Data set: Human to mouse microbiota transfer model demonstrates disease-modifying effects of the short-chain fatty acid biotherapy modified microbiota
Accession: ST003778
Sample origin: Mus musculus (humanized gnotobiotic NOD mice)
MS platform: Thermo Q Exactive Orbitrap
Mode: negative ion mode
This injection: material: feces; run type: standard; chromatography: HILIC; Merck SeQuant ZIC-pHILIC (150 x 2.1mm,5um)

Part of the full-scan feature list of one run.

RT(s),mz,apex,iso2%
1632,116.072,6.9e4,-
1632,253.884,6.2e4,-
1632,146.036,5.9e4,-
1632,176.046,5.6e4,-
1632,135.056,5.6e4,-
1632,117.092,5.5e4,-
1632,129.067,5.2e4,-
1632,123.031,5.0e4,-
1632,199.954,4.8e4,-
1632,177.042,4.7e4,-
1632,131.071,4.5e4,-
1632,132.020,4.4e4,-
1632,203.057,4.0e4,-
1632,120.045,4.0e4,-
1632,194.057,4.0e4,-
1632,220.179,3.9e4,-
1632,141.092,3.6e4,-
1632,229.058,3.5e4,-
1633,155.997,1.5e5,-
1633,194.906,1.3e5,-
1633,123.989,1.1e5,-
1633,280.903,1.1e5,-
1633,98.036,1.1e5,-
1633,93.009,1.0e5,-
1633,164.900,9.8e4,-
1633,189.078,8.7e4,-
1633,178.963,8.6e4,-
1633,116.025,7.4e4,-
1633,214.927,7.2e4,-
1633,278.928,5.9e4,-
1633,174.947,5.8e4,-
1633,436.857,4.9e4,-
1633,94.041,3.2e4,-
1633,221.068,3.0e4,-
1633,372.222,2.9e4,-
1634,358.880,8.8e4,-
1634,180.078,7.5e4,-
1634,101.024,6.9e4,-
1634,205.073,6.5e4,-
1634,288.058,5.0e4,-
